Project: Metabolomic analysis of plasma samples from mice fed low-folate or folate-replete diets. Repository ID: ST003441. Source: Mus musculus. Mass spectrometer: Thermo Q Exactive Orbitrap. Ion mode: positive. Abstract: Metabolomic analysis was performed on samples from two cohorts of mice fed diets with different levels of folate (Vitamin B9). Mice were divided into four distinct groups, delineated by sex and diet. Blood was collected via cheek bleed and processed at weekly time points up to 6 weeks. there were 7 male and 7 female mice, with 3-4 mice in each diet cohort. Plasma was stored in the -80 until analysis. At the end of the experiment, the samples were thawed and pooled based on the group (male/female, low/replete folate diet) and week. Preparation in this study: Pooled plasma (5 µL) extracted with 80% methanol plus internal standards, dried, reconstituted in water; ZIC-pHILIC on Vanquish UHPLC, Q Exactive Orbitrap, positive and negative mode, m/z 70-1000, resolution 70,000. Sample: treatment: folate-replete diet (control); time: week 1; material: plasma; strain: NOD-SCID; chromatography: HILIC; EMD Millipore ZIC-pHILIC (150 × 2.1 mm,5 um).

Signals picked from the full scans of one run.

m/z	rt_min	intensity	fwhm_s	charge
242.284	3.33	3.0e5	50	-
87.287	3.33	2.1e5	27	-
92.732	3.33	1.9e5	13	-
229.119	3.33	1.7e5	26	-
837.547	3.33	1.5e5	60	-
634.340	3.33	1.4e5	12	-
151.112	3.33	1.1e5	20	-
401.248	3.33	1.0e5	19	-
232.118	3.33	9.7e4	6	-
157.134	3.33	8.9e4	13	-
369.175	3.35	2.0e5	21	-
91.075	3.35	1.4e5	25	-
259.129	3.35	1.2e5	15	-
906.599	3.35	1.2e5	47	-
843.404	3.35	1.2e5	15	-
253.128	3.37	3.2e5	26	-
270.155	3.37	1.3e5	19	-
209.129	3.37	1.2e5	8	-
119.090	3.37	8.8e4	13	-
854.565	3.37	8.4e4	11	-
244.154	3.39	3.3e5	23	-
621.063	3.39	2.8e5	15	-
178.053	3.39	2.3e5	25	-
212.015	3.39	1.6e5	7	-
149.071	3.39	1.5e5	25	-
92.082	3.39	1.3e5	23	-
331.002	3.39	1.2e5	13	-
256.263	3.39	1.2e5	37	-
181.134	3.39	1.1e5	24	-
128.071	3.41	5.4e5	71	-
167.081	3.41	3.0e5	26	-
243.201	3.41	2.3e5	5	-
900.798	3.41	2.1e5	96	-
282.191	3.41	1.6e5	20	-
815.692	3.41	1.2e5	14	-
251.047	3.41	1.1e5	9	-
354.167	3.41	1.0e5	28	-
84.508	3.43	6.2e5	12	-
212.085	3.43	3.4e5	38	-
423.183	3.43	2.0e5	55	-
125.107	3.43	1.8e5	38	-
842.401	3.43	1.8e5	20	-
787.662	3.43	1.7e5	9	-
212.176	3.43	1.6e5	106	-
184.170	3.43	1.5e5	42	-
136.108	3.43	1.2e5	13	-
736.575	3.43	1.1e5	9	-
792.552	3.43	9.1e4	8	-
135.109	3.43	7.7e4	11	-
187.126	3.45	5.0e5	349	-
195.077	3.45	4.4e5	23	-
188.092	3.45	2.1e5	24	-
190.071	3.45	1.8e5	15	-
518.322	3.45	9.8e4	12	-
92.844	3.45	9.5e4	7	-
269.149	3.45	9.2e4	20	-
243.243	3.47	2.1e5	40	-
92.732	3.47	2.0e5	13	-
263.139	3.47	1.8e5	53	-
862.628	3.47	1.5e5	9	-
405.199	3.47	1.4e5	49	-
173.117	3.47	1.1e5	13	-
233.092	3.49	6.9e5	20	-
263.102	3.49	3.9e5	27	-
114.128	3.49	2.7e5	21	-
279.134	3.49	2.5e5	30	-
818.604	3.49	1.0e5	7	-
185.092	3.51	7.8e5	20	-
127.039	3.51	6.6e5	17	-
211.144	3.51	2.7e5	20	-
636.555	3.51	1.4e5	33	-
824.555	3.51	1.3e5	21	-
139.087	3.51	1.2e5	5	-
740.521	3.51	1.2e5	20	-
137.096	3.51	1.1e5	40	-
169.086	3.51	1.1e5	27	-
87.623	3.51	1.1e5	7	-
356.183	3.51	1.1e5	15	-
795.570	3.51	1.0e5	13	-
280.263	3.51	1.0e5	6	-
78.174	3.51	9.0e4	91	-
244.204	3.53	1.6e5	26	-
173.137	3.53	1.4e5	94	-
742.573	3.53	1.4e5	21	-
115.075	3.53	1.4e5	34	-
387.067	3.53	1.2e5	15	-
371.315	3.53	1.0e5	21	-
198.112	3.53	1.0e5	26	-
253.118	3.53	1.0e5	26	-
92.844	3.53	9.3e4	14	-
772.618	3.53	8.6e4	9	-
140.143	3.53	8.5e4	9	-
394.189	3.53	8.0e4	11	-
160.133	3.55	5.2e5	21	-
769.590	3.55	1.4e5	65	-
838.557	3.55	1.4e5	66	-
969.653	3.55	9.0e4	7	-
286.103	3.57	4.8e5	20	-
112.051	3.57	4.0e5	20	-
141.004	3.57	3.4e5	13	-
